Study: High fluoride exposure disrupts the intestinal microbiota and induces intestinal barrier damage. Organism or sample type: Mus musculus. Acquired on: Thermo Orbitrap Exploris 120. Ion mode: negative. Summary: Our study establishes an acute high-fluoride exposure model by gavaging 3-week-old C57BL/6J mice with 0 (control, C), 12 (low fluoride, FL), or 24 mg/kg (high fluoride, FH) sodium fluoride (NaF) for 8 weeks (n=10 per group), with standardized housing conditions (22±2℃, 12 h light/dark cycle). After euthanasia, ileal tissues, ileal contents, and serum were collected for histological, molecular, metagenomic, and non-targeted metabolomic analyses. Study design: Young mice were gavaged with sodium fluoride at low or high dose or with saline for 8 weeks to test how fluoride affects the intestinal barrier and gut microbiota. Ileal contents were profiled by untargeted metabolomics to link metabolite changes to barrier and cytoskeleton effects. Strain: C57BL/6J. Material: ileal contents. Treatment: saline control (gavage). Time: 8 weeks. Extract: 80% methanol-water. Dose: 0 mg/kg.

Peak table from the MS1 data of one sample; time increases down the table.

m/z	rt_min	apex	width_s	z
801.2058	3.88	5.2e5	5	-
846.4090	3.88	4.9e5	1	-
484.2732	3.89	2.4e6	3	1
515.2683	3.89	1.6e6	1	-
239.0920	3.89	1.5e6	2	-
503.2316	3.89	1.4e6	8	-
348.1477	3.89	1.2e6	3	-
204.0662	3.89	1.1e6	2	-
392.1375	3.89	8.4e5	3	-
473.2570	3.89	2.5e6	3	1
268.1184	3.89	2.4e6	3	1
362.1632	3.89	1.2e6	4	-
377.1955	3.89	8.2e5	3	-
337.0383	3.89	5.2e5	4	-
327.1228	3.89	4.9e5	2	-
162.8387	3.89	1.6e6	24	-
304.6137	3.89	1.5e6	8	-
411.1106	3.89	6.6e5	4	-
347.1159	3.90	1.9e6	5	1
467.2637	3.90	8.5e5	3	-
601.2279	3.90	8.3e5	3	-
487.2360	3.90	7.0e5	4	-
286.6033	3.90	5.7e5	4	2
647.1787	3.90	5.5e5	3	-
301.1649	3.90	3.2e6	2	-
609.3861	3.90	2.2e6	3	1
241.1076	3.90	1.3e6	3	-
185.0816	3.90	7.2e5	3	-
365.2323	3.90	7.1e5	3	-
270.1341	3.91	8.3e5	3	-
599.3570	3.91	7.4e5	2	1
227.1647	3.91	5.3e5	2	-
216.1237	3.91	1.3e6	2	-
539.3211	3.91	4.9e5	3	-
256.1548	3.92	9.6e5	4	-
241.1439	3.92	7.9e5	2	-
351.2166	3.92	6.7e5	2	-
339.1008	3.92	5.1e5	3	-
254.1392	3.92	2.5e6	2	1
524.2983	3.92	2.2e6	22	-
480.2956	3.92	1.1e6	1	1
343.2116	3.92	1.1e6	3	-
483.2591	3.92	8.3e5	4	-
455.2640	3.92	8.0e5	2	-
501.2514	3.92	5.7e5	3	-
431.0976	3.92	5.5e5	2	-
569.3349	3.92	5.0e5	1	-
89.0242	3.93	3.2e6	6	-
160.8416	3.93	1.7e6	8	-
164.8358	3.93	5.7e5	3	-
427.2327	3.93	5.6e5	1	-
319.1211	3.93	2.4e6	4	1
285.1126	3.93	2.0e6	2	-
245.1389	3.93	1.1e6	1	-
547.2952	3.93	7.2e5	2	-
423.2736	3.94	2.3e6	2	-
245.0926	3.94	1.4e6	1	-
896.5171	3.94	1.8e6	2	-
582.2720	3.94	1.8e6	3	-
890.4571	3.94	1.2e6	1	-
674.3214	3.94	7.7e5	2	-
360.1476	3.94	6.0e5	1	-
938.5646	3.95	4.0e6	5	1
531.2624	3.95	2.0e6	1	-
543.2626	3.95	1.5e6	3	-
378.1576	3.95	1.2e6	2	-
514.3758	3.95	2.9e6	1	-
514.3903	3.96	1.7e6	2	-
75.0086	3.96	1.7e6	6	-
204.0663	3.97	2.0e6	1	-
892.4867	3.97	2.0e6	1	-
295.6085	3.97	1.8e6	4	-
526.2465	3.97	1.3e6	9	-
187.0971	3.98	2.8e6	2	-
332.1531	4.00	3.5e6	2	-
128.8224	4.00	3.3e6	5	-
612.2519	4.01	3.0e6	4	-
501.2710	4.02	2.8e6	2	-
548.2975	4.04	4.2e6	4	-
346.1684	4.04	2.8e6	6	-
643.3376	4.04	1.4e6	1	-
379.0955	4.05	3.6e6	3	-
207.0506	4.05	1.5e6	17	-
128.0678	4.05	1.1e6	1	-
243.1232	4.06	1.8e6	3	-
531.2613	4.06	1.5e6	3	-
526.2464	4.06	2.7e6	2	-
615.2107	4.07	2.1e6	1	-
535.3734	4.07	3.9e6	2	1
360.1476	4.07	4.0e6	3	-
128.0683	4.07	2.8e6	3	-
503.2315	4.07	2.0e6	6	-
161.0451	4.07	1.2e6	11	-
128.3191	4.07	1.1e6	2	-
532.2812	4.07	1.0e6	2	-
614.2075	4.08	3.3e6	3	-
351.0533	4.08	3.0e6	4	-
612.1932	4.08	2.7e6	2	1
337.0380	4.08	1.9e6	4	-
351.0898	4.08	1.5e6	3	-
576.2649	4.08	1.1e6	3	-
421.2583	4.08	3.8e6	3	1
521.3219	4.08	3.0e6	2	-
511.9634	4.08	1.8e6	2	-
294.6006	4.08	1.0e6	5	-
128.0651	4.08	9.6e5	2	-
275.0952	4.09	1.9e6	3	-
583.2169	4.09	2.3e6	2	-
255.1597	4.09	1.3e6	2	-
501.2160	4.09	6.6e5	6	-
129.0554	4.10	1.0e6	10	-
554.3143	4.10	1.0e6	2	-
480.2953	4.11	1.3e6	3	-
599.3572	4.11	1.2e6	3	-
928.4717	4.11	1.2e6	3	-
930.4854	4.11	9.1e5	2	-
985.6473	4.11	6.9e5	1	-
128.3192	4.11	5.5e5	3	-
482.2572	4.11	1.3e6	4	-
439.2694	4.11	1.0e6	1	-
160.8416	4.11	9.2e5	8	-
284.1497	4.11	6.8e5	5	-
269.1391	4.11	5.7e5	2	-
296.1100	4.12	1.8e6	9	-
75.0086	4.12	1.7e6	37	-
313.1076	4.12	7.9e5	3	-
199.0972	4.12	1.2e6	3	-
598.2130	4.12	1.1e6	2	1
487.2721	4.12	9.2e5	4	-
997.5856	4.12	7.8e5	3	-
659.1307	4.12	5.7e5	2	-
501.2874	4.13	4.0e6	3	1
580.2546	4.13	9.7e5	4	-
179.0557	4.13	7.8e5	9	-
525.3027	4.13	7.6e5	8	-
497.2394	4.13	1.2e6	2	-
195.8104	4.13	1.1e6	7	-
334.1685	4.13	6.8e5	3	-
207.9937	4.13	5.4e5	4	-
164.8357	4.13	4.9e5	4	-
162.8387	4.14	8.9e5	9	-
582.2708	4.14	6.3e5	5	-
297.1268	4.14	6.0e5	3	-
549.3004	4.14	5.3e5	1	-
411.2042	4.14	5.0e5	5	-
977.5764	4.14	1.2e6	2	1
469.2247	4.14	1.1e6	5	-
305.1244	4.14	7.2e5	3	-
511.3264	4.14	5.7e5	6	-
566.2767	4.14	5.2e5	2	-
228.0093	4.14	5.1e5	2	-
629.2221	4.14	1.7e6	2	1
479.2999	4.14	8.2e5	2	-
419.2426	4.14	7.7e5	2	-
467.2101	4.15	8.9e5	4	-
993.6063	4.15	8.3e5	2	1
379.2114	4.15	6.8e5	2	-
289.1207	4.15	5.7e5	2	-
584.2212	4.15	5.3e5	3	-
555.1864	4.15	1.6e6	3	1
490.2256	4.15	7.0e5	2	-
411.2378	4.15	5.7e5	3	-
629.2926	4.15	5.0e5	2	-
542.3144	4.16	2.6e6	2	1
453.2847	4.16	2.4e6	5	-
197.8075	4.16	1.6e6	6	-
781.2693	4.16	8.2e5	5	-
320.1496	4.16	1.4e6	2	-
345.2272	4.16	8.4e5	5	-
491.2620	4.16	7.3e5	3	-
128.5718	4.16	4.9e5	3	-
556.2941	4.17	3.1e6	5	1
918.5937	4.17	1.2e6	2	1
551.2853	4.17	1.2e6	3	1
393.0640	4.17	1.2e6	6	1
94.1733	4.17	5.7e5	1	-
104.2860	4.17	5.7e5	2	-
590.2456	4.17	4.5e6	4	1
625.3947	4.17	1.9e6	2	1
365.2325	4.17	1.1e6	3	-
199.1335	4.17	1.1e6	3	-
503.3001	4.17	7.2e5	2	-
883.5330	4.17	6.8e5	1	-
675.3302	4.17	6.0e5	3	-
541.2096	4.17	5.2e5	3	-
897.5390	4.18	1.2e6	2	1
486.2712	4.18	8.8e5	3	-
480.2959	4.18	5.5e5	2	-
919.5404	4.18	4.9e5	4	-
572.3261	4.18	3.3e6	4	1
845.5398	4.18	1.9e6	2	1
720.8977	4.18	1.2e6	2	2
460.2714	4.18	9.5e5	2	1
225.0611	4.18	6.7e5	7	-
486.2514	4.18	6.0e5	4	-
954.5591	4.18	5.5e5	3	-
507.7493	4.19	1.3e6	5	2
561.2792	4.19	1.2e6	3	1
489.3214	4.19	6.2e5	3	-
977.5751	4.19	2.1e6	3	1
533.2770	4.19	9.2e5	4	1
886.5678	4.19	7.4e5	2	1
527.2954	4.19	7.3e5	1	1
741.4123	4.19	6.7e5	2	2
911.5184	4.19	6.1e5	2	-
625.1417	4.19	5.3e5	2	-
929.6096	4.20	1.5e6	1	1
647.3424	4.20	1.0e6	2	1
564.2257	4.20	7.4e5	2	-
581.2018	4.20	6.5e5	2	-
529.2681	4.20	3.5e6	2	2
961.5805	4.20	1.1e6	2	1
197.1543	4.20	1.0e6	2	-
471.1874	4.20	6.4e5	2	-
527.3213	4.20	6.3e5	3	-
639.2980	4.20	5.8e5	3	-
111.0197	4.20	5.2e5	6	-
502.2728	4.20	4.8e5	1	-
916.5767	4.21	7.5e5	2	1
605.3085	4.21	7.2e5	2	-
465.2482	4.21	6.9e5	4	-
660.3407	4.21	6.9e5	3	1
957.6049	4.21	6.9e5	1	1
519.3068	4.21	6.0e5	1	-
481.3163	4.21	2.8e6	3	1
581.7857	4.21	2.2e6	2	2
544.2615	4.21	1.2e6	4	2
478.3166	4.21	1.1e6	2	-
538.2829	4.21	8.1e5	2	-
242.1392	4.21	7.1e5	2	-
697.3471	4.21	5.2e5	1	-
231.9312	4.21	5.1e5	6	-
524.2981	4.22	1.9e6	8	-
283.1543	4.22	1.6e6	2	-
947.3326	4.22	1.2e6	2	1
613.3214	4.22	9.8e5	2	1
543.7695	4.22	8.0e5	1	-
199.8046	4.22	8.0e5	6	-
989.5759	4.22	6.1e5	1	1
398.2537	4.22	6.0e5	2	-
255.1595	4.22	3.5e6	2	-
567.3167	4.22	3.3e6	2	1
374.1633	4.22	2.7e6	4	1
546.2555	4.22	2.7e6	5	-
589.2326	4.22	1.7e6	3	-
721.2475	4.22	1.7e6	2	1
991.5913	4.22	1.2e6	2	-
496.3225	4.22	1.1e6	2	-
454.2887	4.22	9.8e5	1	-
561.3088	4.22	2.8e6	4	-
269.1387	4.22	1.0e6	1	-
394.1719	4.22	9.0e5	4	-
918.5382	4.22	7.2e5	5	-
508.3274	4.23	4.4e6	2	1
415.1958	4.23	2.2e6	2	-
921.5569	4.23	1.6e6	6	-
592.2619	4.23	9.4e5	1	-
136.8915	4.23	5.7e5	3	-
124.5728	4.23	5.7e5	1	-
271.1546	4.23	2.6e6	3	-
964.6017	4.23	1.2e6	2	-
364.1788	4.23	1.1e6	3	-
409.1886	4.24	4.4e6	4	-
376.1788	4.24	3.7e6	5	-
814.4401	4.24	1.6e6	2	-
930.4846	4.24	1.2e6	1	-
924.5760	4.24	1.2e6	1	-
104.3974	4.24	6.6e5	1	-
298.1156	4.24	2.5e6	5	-
124.5730	4.24	1.4e6	1	-
412.1785	4.25	2.9e6	4	1
483.2048	4.25	2.4e6	4	-
546.2806	4.25	2.1e6	8	-
492.2419	4.25	1.8e6	12	-
451.2703	4.25	9.4e5	3	-
442.1893	4.25	2.4e6	4	-
997.5845	4.25	1.7e6	4	1
128.8220	4.25	1.6e6	4	-
415.1787	4.25	1.3e6	5	-
595.2422	4.26	2.1e6	7	-
391.1776	4.26	1.7e6	4	-
512.2428	4.26	1.4e6	1	-
368.1526	4.26	1.0e6	3	-
287.6108	4.26	2.0e6	4	-
410.1925	4.26	8.7e5	3	-
514.5783	4.27	2.6e6	3	-
559.2939	4.27	2.2e6	6	1
213.1128	4.27	1.3e6	4	-
128.5689	4.27	1.4e6	6	-
514.5904	4.28	3.5e6	4	-
221.0849	4.28	3.0e6	4	-
581.2965	4.28	1.5e6	2	-
397.0228	4.28	1.5e6	4	-
364.1787	4.28	1.4e6	3	-
569.3110	4.28	1.0e6	3	-
515.3256	4.28	3.0e6	3	-
257.1755	4.28	1.2e6	3	-
583.2909	4.28	1.1e6	2	-
161.0452	4.29	1.7e6	10	-
993.6086	4.29	1.6e6	2	-
542.2808	4.29	1.2e6	3	-
108.8445	4.29	9.8e5	2	-
506.3119	4.29	2.3e6	2	-
529.7715	4.29	2.0e6	2	-
615.3388	4.29	1.3e6	2	-
487.3069	4.29	1.1e6	2	-
296.1103	4.29	1.0e6	2	-
561.2732	4.29	8.0e5	7	-
872.5884	4.29	1.7e6	1	-
564.2251	4.29	9.7e5	2	-
500.7595	4.30	3.4e6	2	1
906.5736	4.30	2.8e6	3	1
481.1860	4.30	1.5e6	3	-
511.3271	4.30	1.4e6	2	-
101.0242	4.31	7.2e5	8	-
162.8388	4.31	5.7e5	3	-
316.1218	4.31	1.0e6	3	-
507.7503	4.31	8.2e5	2	-
557.7803	4.32	7.9e5	1	-
160.8418	4.32	5.9e5	5	-
583.2186	4.32	5.5e5	5	-
583.3132	4.32	5.5e5	2	-
108.6199	4.32	5.4e5	1	-
528.2638	4.32	2.9e6	3	2
562.2110	4.32	1.2e6	2	-
959.5651	4.32	9.7e5	2	-
465.2484	4.32	7.6e5	3	-
564.7876	4.32	5.9e5	2	-
452.3002	4.32	5.9e5	2	-
439.2692	4.33	1.4e6	3	-
925.5753	4.33	1.1e6	3	-
503.3007	4.33	6.8e5	2	-
733.2481	4.33	6.6e5	2	-
402.1945	4.33	5.5e5	3	-
868.5571	4.33	1.4e6	2	-
419.2433	4.33	1.4e6	3	-
571.3160	4.33	9.6e5	3	-
904.5596	4.34	2.1e6	2	1
809.3011	4.34	2.0e6	2	1
903.5460	4.34	5.7e5	1	-
499.7521	4.34	4.0e6	2	2
811.5349	4.34	3.3e6	2	1
650.2989	4.34	3.3e6	4	1
405.2635	4.34	2.4e6	3	1
565.3015	4.34	2.1e6	2	1
197.8076	4.34	1.6e6	6	-
440.2104	4.34	7.7e5	5	-
550.2831	4.34	7.4e5	5	-
702.8868	4.34	5.9e5	1	-
540.2634	4.34	5.8e5	3	-
827.5295	4.34	5.0e5	2	-
640.3697	4.35	1.2e6	2	-
225.1129	4.35	1.1e6	3	-
474.2602	4.35	6.0e5	4	1
316.1580	4.35	5.7e5	2	-
359.1522	4.35	5.0e5	6	-
497.2577	4.35	1.0e6	4	-
450.2853	4.35	1.0e6	2	-
551.3218	4.35	9.8e5	2	-
677.3461	4.35	8.9e5	3	-
415.1961	4.35	6.6e5	3	-
431.1370	4.35	6.6e5	2	-
390.1945	4.35	5.7e5	3	-
585.3275	4.36	1.8e6	2	1
482.2935	4.36	1.4e6	3	1
195.8105	4.36	1.3e6	6	-
509.3106	4.36	9.3e5	4	-
675.2079	4.36	5.5e5	4	-
269.1389	4.36	4.9e5	2	-
425.2536	4.36	2.2e6	2	1
393.1941	4.36	2.0e6	5	1
813.5486	4.36	9.7e5	3	1
199.8047	4.36	8.5e5	5	-
558.3094	4.36	8.3e5	3	-
539.3220	4.36	8.3e5	5	1
639.3009	4.36	6.6e5	3	-
891.4916	4.36	6.4e5	2	1
450.1253	4.36	5.2e5	5	-
430.1897	4.36	5.1e5	2	-
486.7444	4.36	5.0e5	2	-
463.3060	4.36	4.8e5	4	-
397.1862	4.36	2.8e6	2	1
426.1945	4.36	2.6e6	4	1
501.2608	4.36	1.4e6	3	2
829.5452	4.36	9.8e5	2	-
379.2480	4.36	9.2e5	2	-
271.1546	4.36	7.7e5	3	-
492.2960	4.36	7.2e5	3	-
526.2831	4.36	6.3e5	4	-
583.2917	4.36	6.0e5	4	-
540.2992	4.37	1.4e6	3	1
420.2421	4.37	9.4e5	3	-
721.2127	4.37	9.2e5	3	1
329.2327	4.37	9.0e5	2	-
361.2011	4.37	4.1e6	3	1
464.3011	4.37	4.0e6	3	-
345.2273	4.37	2.6e6	2	1
269.1753	4.37	2.2e6	2	1
461.1263	4.37	9.5e5	2	1
482.3189	4.37	7.7e5	4	-
